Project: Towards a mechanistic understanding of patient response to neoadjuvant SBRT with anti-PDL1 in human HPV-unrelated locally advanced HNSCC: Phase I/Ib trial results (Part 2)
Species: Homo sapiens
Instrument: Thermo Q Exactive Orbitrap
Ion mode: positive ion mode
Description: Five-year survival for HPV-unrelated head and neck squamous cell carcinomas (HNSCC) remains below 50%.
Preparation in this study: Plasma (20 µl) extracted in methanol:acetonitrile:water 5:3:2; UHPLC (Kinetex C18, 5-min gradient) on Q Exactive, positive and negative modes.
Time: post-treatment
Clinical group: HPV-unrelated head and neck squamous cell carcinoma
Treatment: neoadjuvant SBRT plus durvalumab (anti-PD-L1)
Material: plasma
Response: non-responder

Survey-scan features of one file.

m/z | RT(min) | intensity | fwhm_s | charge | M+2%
131.930 | 3.99 | 6.7e5 | 11 | - | -
137.000 | 3.99 | 5.7e5 | 10 | - | -
155.987 | 3.99 | 5.3e5 | 10 | - | -
72.937 | 3.99 | 4.3e5 | 4 | - | -
179.014 | 3.99 | 4.2e5 | 17 | - | -
181.988 | 4.00 | 1.7e6 | 12 | - | -
155.991 | 4.00 | 1.6e6 | 11 | - | -
150.996 | 4.00 | 1.0e6 | 22 | - | -
287.888 | 4.00 | 7.6e5 | 7 | - | -
77.999 | 4.00 | 6.7e5 | 7 | - | -
112.967 | 4.00 | 6.6e5 | 15 | - | -
96.961 | 4.01 | 4.3e5 | 3 | - | -
167.998 | 4.01 | 5.4e6 | 21 | - | -
137.987 | 4.01 | 4.5e6 | 15 | - | -
128.951 | 4.01 | 3.8e6 | 19 | 1 | -
195.993 | 4.01 | 2.6e6 | 23 | - | -
141.993 | 4.01 | 2.5e6 | 21 | - | -
111.984 | 4.01 | 1.5e6 | 20 | - | -
126.972 | 4.01 | 1.3e6 | 11 | - | -
330.915 | 4.01 | 1.1e6 | 9 | - | -
68.993 | 4.01 | 1.0e6 | 1 | - | -
171.034 | 4.01 | 7.9e5 | 23 | - | -
130.008 | 4.01 | 6.8e5 | 32 | - | -
200.995 | 4.01 | 6.7e5 | 10 | - | -
334.911 | 4.01 | 5.9e5 | 30 | - | -
168.998 | 4.01 | 5.2e5 | 21 | - | -
333.913 | 4.01 | 4.7e5 | 22 | - | -
143.040 | 4.02 | 2.0e6 | 27 | - | -
169.977 | 4.02 | 1.8e6 | 18 | - | -
166.991 | 4.02 | 7.2e5 | 10 | - | -
242.034 | 4.02 | 7.1e5 | 20 | - | -
197.001 | 4.02 | 4.6e5 | 9 | - | -
186.956 | 4.05 | 1.2e6 | 24 | - | -
304.891 | 4.06 | 4.4e5 | 15 | - | -
227.982 | 4.06 | 1.2e6 | 15 | - | -
201.008 | 4.06 | 6.9e5 | 19 | - | -
252.070 | 4.06 | 4.3e5 | 11 | - | -
97.969 | 4.09 | 5.0e5 | 6 | - | -
199.988 | 4.14 | 4.3e6 | 17 | - | -
171.993 | 4.14 | 1.8e6 | 20 | - | -
162.998 | 4.16 | 1.4e6 | 18 | 1 | -
190.993 | 4.16 | 1.1e6 | 20 | - | -
110.522 | 4.35 | 4.8e5 | 2 | - | -
110.522 | 4.39 | 4.2e5 | 1 | - | -
110.522 | 4.41 | 4.5e5 | 2 | - | -
140.986 | 4.42 | 3.8e6 | 4 | - | -
140.986 | 4.50 | 3.3e6 | 5 | - | -
